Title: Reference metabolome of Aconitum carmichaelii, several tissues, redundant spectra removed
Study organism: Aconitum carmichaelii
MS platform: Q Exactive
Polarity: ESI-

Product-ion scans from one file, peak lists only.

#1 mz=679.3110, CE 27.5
{"msms": [[59.014,220],[61.988,999],[89.025,33],[197.119,234],[209.118,340],[227.129,74],[445.206,38],[618.470,61],[619.468,34],[679.308,140]]}

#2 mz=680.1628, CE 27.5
{"msms": [[53.309,444],[59.014,629],[61.988,999],[84.110,491],[84.583,471],[105.153,418],[184.266,470],[218.470,507],[319.643,543]]}

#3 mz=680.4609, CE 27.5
{"msms": [[61.988,999]]}

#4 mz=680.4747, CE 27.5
{"msms": [[255.233,999],[307.190,298],[369.023,253],[379.868,266],[464.358,241],[581.525,238],[658.265,254]]}

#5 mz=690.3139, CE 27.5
{"msms": [[59.014,999]]}

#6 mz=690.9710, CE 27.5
{"msms": [[59.014,602],[69.072,20],[174.993,327],[217.003,999],[374.992,769],[532.982,187]]}

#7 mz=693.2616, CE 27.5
{"msms": [[111.009,27],[119.050,888],[163.040,999],[164.043,23],[191.056,26],[325.093,136],[367.160,28]]}

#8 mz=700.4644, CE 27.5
{"msms": [[61.988,999]]}

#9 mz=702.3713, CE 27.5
{"msms": [[61.988,999]]}

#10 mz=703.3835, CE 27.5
{"msms": [[120.895,439],[126.893,430],[171.103,999],[174.078,441],[177.888,457],[277.219,964],[277.258,574],[487.168,414]]}

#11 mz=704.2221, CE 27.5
{"msms": [[59.014,57],[61.988,999],[558.189,22]]}

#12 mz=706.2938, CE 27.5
{"msms": [[59.014,52],[61.988,999],[255.030,221],[256.033,145],[283.025,300],[284.029,313],[285.036,71],[447.089,61],[543.115,30],[544.118,84]]}

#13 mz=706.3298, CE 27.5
{"msms": [[61.988,999]]}

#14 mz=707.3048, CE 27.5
{"msms": [[59.014,57],[61.988,999],[71.014,22],[283.025,31],[284.029,22],[647.368,21]]}

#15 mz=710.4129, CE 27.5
{"msms": [[59.014,34],[101.024,32],[171.103,843],[235.082,38],[253.093,70],[277.218,999],[278.221,55],[407.194,23]]}

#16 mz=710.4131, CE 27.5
{"msms": [[59.014,23],[101.025,23],[171.103,999],[172.106,34],[253.093,55],[277.217,538],[278.221,25],[407.192,29]]}

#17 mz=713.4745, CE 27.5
{"msms": [[57.034,10],[121.029,12],[133.928,5],[165.055,6],[166.057,5],[195.067,5],[209.045,8],[225.161,5],[677.496,34],[713.474,999]]}

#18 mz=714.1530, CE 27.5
{"msms": [[59.014,72],[61.988,232],[271.025,446],[299.020,999],[300.025,70],[301.035,51],[446.086,333],[505.098,43],[651.157,875],[652.161,82]]}

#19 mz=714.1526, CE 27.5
{"msms": [[61.988,999],[143.071,42],[255.030,45],[283.025,124],[285.040,31],[446.086,34],[489.104,56],[651.157,87]]}

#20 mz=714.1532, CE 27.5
{"msms": [[61.988,999],[111.009,55],[143.072,28],[255.030,49],[283.025,95],[285.041,31],[446.086,24],[489.105,50],[651.157,76]]}

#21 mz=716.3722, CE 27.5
{"msms": [[61.988,999]]}

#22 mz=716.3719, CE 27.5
{"msms": [[61.988,999]]}

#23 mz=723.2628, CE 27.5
{"msms": [[59.014,57],[61.988,999]]}

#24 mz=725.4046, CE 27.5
{"msms": [[57.014,191],[61.988,999],[85.004,201],[164.857,202],[180.923,191],[277.216,212],[309.208,244],[318.870,203],[361.374,200],[655.444,197]]}

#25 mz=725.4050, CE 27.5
{"msms": [[61.988,679],[85.004,175],[197.118,226],[209.119,999],[210.123,277],[227.129,160],[277.218,306],[278.221,307],[279.230,367],[309.208,322]]}

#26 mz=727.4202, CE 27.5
{"msms": [[54.936,219],[59.014,292],[61.988,999],[134.090,213],[209.117,242],[247.970,229],[277.218,259]]}

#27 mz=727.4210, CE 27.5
{"msms": [[57.993,371],[59.014,526],[61.988,620],[85.004,456],[277.217,331],[307.191,476],[309.208,999],[378.440,334],[690.737,374]]}

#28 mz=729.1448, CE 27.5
{"msms": [[59.014,31],[227.035,40],[255.030,413],[283.025,999],[284.031,90],[285.041,105],[446.085,174],[531.115,300],[693.167,441],[694.173,35]]}

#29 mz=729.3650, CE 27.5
{"msms": [[59.014,781],[71.014,575],[85.004,999],[87.009,629],[96.960,539],[207.102,549],[225.113,740],[249.185,679],[309.208,729],[310.208,508]]}

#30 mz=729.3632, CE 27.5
{"msms": [[61.988,999],[88.988,177],[89.025,101],[179.071,424],[182.215,76],[235.082,84],[266.728,78],[277.217,634],[693.382,118]]}
